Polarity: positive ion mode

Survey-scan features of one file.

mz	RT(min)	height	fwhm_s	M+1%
102.096	0.08	1.5e1	5	-
143.962	0.10	1.9e1	6	-
139.971	0.13	1.6e1	8	-
102.093	0.16	1.7e1	7	-
130.970	0.19	3.1e1	27	-
145.931	0.19	1.6e1	7	-
117.938	0.19	1.4e1	8	-
143.961	0.21	2.4e1	3	-
155.006	0.21	2.4e1	11	-
128.953	0.24	2.2e1	8	-
155.003	0.27	2.5e1	6	-
102.092	0.29	2.1e1	3	-
185.986	0.29	1.5e1	5	-
128.955	0.30	1.9e1	2	-
143.962	0.31	2.0e1	15	-
102.094	0.35	2.4e1	4	-
145.929	0.36	1.7e1	6	-
185.986	0.38	1.6e1	8	-
186.957	0.41	1.6e1	3	-
142.962	0.41	1.8e1	4	-
158.964	0.44	5.1e1	19	-
117.936	0.46	2.2e1	18	-
135.946	0.48	1.4e1	4	-
142.968	0.49	1.5e1	4	-
143.962	0.59	2.3e1	11	-
102.093	0.62	1.7e1	15	-
113.966	0.64	4.9e1	9	-
155.003	0.64	2.2e1	12	-
130.971	0.64	2.0e1	5	-
146.169	0.68	3.3e1	6	-
146.165	0.69	3.1e1	4	-
681.823	0.70	3.0e1	2	-
105.005	0.70	2.9e1	3	-
124.042	0.70	1.8e1	4	-
496.910	0.71	6.1e1	3	-
443.876	0.71	5.7e1	3	-
558.846	0.71	5.6e1	3	-
498.904	0.71	5.5e1	4	-
100.027	0.71	5.3e1	4	-
584.893	0.71	5.2e1	3	-
900.794	0.71	4.9e1	3	-
869.818	0.71	4.5e1	3	-
675.824	0.71	4.5e1	2	-
870.838	0.71	4.3e1	3	-
582.894	0.71	4.2e1	4	-
784.825	0.71	4.0e1	3	-
842.823	0.71	3.4e1	3	-
152.040	0.71	3.4e1	3	-
898.793	0.71	3.2e1	3	-
203.973	0.71	3.1e1	3	-
840.847	0.71	2.9e1	4	-
588.824	0.71	2.9e1	2	-
617.834	0.71	2.8e1	4	-
132.999	0.71	2.7e1	4	-
725.862	0.71	2.6e1	4	-
116.989	0.71	2.5e1	3	-
866.810	0.71	2.3e1	3	-
1043.760	0.71	1.8e1	3	-
710.782	0.71	1.4e1	3	-
1042.758	0.71	1.3e1	3	-
125.041	0.71	1.3e1	3	-
528.883	0.72	6.1e1	4	-
442.883	0.72	6.1e1	3	-
300.911	0.72	5.5e1	4	-
757.819	0.72	5.2e1	3	-
452.905	0.72	4.8e1	3	-
529.875	0.72	4.1e1	4	-
728.858	0.72	3.7e1	3	-
117.948	0.72	3.3e1	3	-
841.823	0.72	3.3e1	3	-
171.073	0.72	3.1e1	5	-
454.904	0.72	3.1e1	3	-
470.925	0.72	3.0e1	3	-
110.316	0.72	2.8e1	3	-
115.994	0.72	2.8e1	4	-
172.065	0.72	2.5e1	3	-
714.809	0.72	2.3e1	3	-
813.813	0.72	2.2e1	4	-
369.881	0.72	2.0e1	3	-
902.271	0.72	1.3e1	3	-
905.785	0.72	1.1e1	4	-
614.871	0.73	5.8e1	4	-
301.904	0.73	4.6e1	4	-
446.830	0.73	4.3e1	3	-
482.858	0.73	3.9e1	3	-
171.068	0.73	3.5e1	4	-
263.938	0.73	3.2e1	3	-
684.820	0.73	2.8e1	3	-
328.899	0.73	2.0e1	4	-
145.041	0.73	1.8e1	3	-
330.858	0.74	4.6e1	5	-
123.041	0.74	4.5e1	4	-
514.815	0.74	2.4e1	3	-
358.857	0.74	2.2e1	3	-
512.794	0.74	2.5e1	5	-
336.952	0.84	3.6e1	4	-
120.067	0.85	5.9e1	5	-
150.067	0.86	1.8e1	4	-
115.042	0.92	5.5e1	3	-
112.051	0.92	5.4e1	2	-
514.132	0.92	5.2e1	3	-
441.099	0.92	4.5e1	4	-
462.190	0.93	4.8e1	5	-
189.039	0.93	3.7e1	4	-
201.091	0.93	3.5e1	2	-
380.830	0.93	2.3e1	5	-
1269.364	0.93	1.7e1	3	-
783.219	0.94	6.3e1	4	-
1578.498	0.94	5.0e1	2	69
451.047	0.94	4.9e1	5	-
360.148	0.94	4.1e1	4	-
835.762	0.94	3.7e1	2	-
367.107	0.94	3.6e1	4	-
1038.337	0.94	2.9e1	3	-
308.098	0.94	2.6e1	4	-
106.053	0.94	2.1e1	7	-
1571.501	0.94	2.0e1	3	-
541.142	0.95	5.8e1	3	-
613.158	0.95	5.2e1	3	-
643.174	0.95	5.1e1	4	-
576.098	0.95	5.0e1	6	-
381.651	0.95	4.5e1	4	-
133.062	0.95	3.0e1	9	-
475.175	0.95	2.7e1	5	-
1543.364	0.96	5.6e1	3	-
576.106	0.96	5.1e1	8	-
525.670	0.96	3.9e1	5	-
157.015	0.96	3.0e1	5	-
728.149	0.96	2.8e1	3	-
354.110	0.96	2.5e1	5	-
781.154	0.96	2.7e1	4	-
143.038	0.96	2.3e1	5	-
1527.408	0.96	2.1e1	4	-
927.236	0.96	1.3e1	3	-
169.016	0.97	5.2e1	2	-
965.170	0.97	3.0e1	3	-
241.160	0.97	2.3e1	3	-
210.942	0.97	2.2e1	4	-
1224.234	0.97	1.6e1	3	-
585.103	0.98	6.3e1	5	-
1201.255	0.98	4.9e1	4	-
280.951	0.98	4.5e1	5	-
805.194	0.98	4.4e1	5	-
843.149	0.98	3.3e1	4	-
501.032	0.98	2.3e1	5	-
1201.228	0.99	5.0e1	6	-
367.116	1.00	2.6e1	3	-
837.133	1.01	4.2e1	7	-
775.149	1.01	2.2e1	4	-
455.012	1.02	3.1e1	3	-
836.124	1.02	2.8e1	7	-
244.999	1.02	1.9e1	3	-
463.069	1.03	2.7e1	3	-
397.050	1.03	2.2e1	4	-
265.021	1.04	5.3e1	9	-
725.194	1.04	2.3e1	4	-
385.093	1.04	1.8e1	5	-
175.123	1.04	1.5e1	6	-
739.154	1.05	6.0e1	10	-
275.996	1.05	5.4e1	3	-
433.023	1.05	3.0e1	5	-
116.071	1.05	1.1e1	7	-
325.113	1.06	4.4e1	4	-
708.230	1.06	2.0e1	3	-
165.056	1.07	2.2e1	5	-
163.065	1.07	1.5e1	5	-
335.065	1.07	3.1e1	6	-
397.034	1.07	2.4e1	4	-
509.021	1.07	1.3e1	3	-
495.018	1.08	3.1e1	8	-
275.992	1.09	4.8e1	5	-
306.016	1.09	2.1e1	4	-
189.044	1.10	3.4e1	11	-
131.041	1.10	1.2e1	4	-
143.041	1.12	2.0e1	3	-
215.019	1.13	1.2e1	9	-
396.032	1.14	3.8e1	3	-
530.055	1.14	1.7e1	5	-
433.022	1.15	1.7e1	5	-
486.038	1.15	1.6e1	3	-
279.046	1.15	1.2e1	4	-
157.014	1.16	4.9e1	9	-
230.993	1.16	3.6e1	7	-
335.982	1.16	2.9e1	4	-
501.021	1.16	1.4e1	7	-
576.102	1.16	1.2e1	4	-
134.049	1.18	2.9e1	5	-
102.092	1.19	1.6e1	6	-
259.964	1.19	1.1e1	3	-
435.004	1.20	1.1e1	4	-
543.133	1.21	4.5e1	5	-
495.017	1.21	1.8e1	5	-
407.994	1.21	1.3e1	6	-
138.055	1.21	1.3e1	8	-
247.043	1.22	5.9e1	6	-
123.048	1.22	3.5e1	14	-
363.005	1.23	3.8e1	4	-
189.045	1.23	3.0e1	4	-
264.027	1.23	2.3e1	6	-
143.041	1.23	2.2e1	3	-
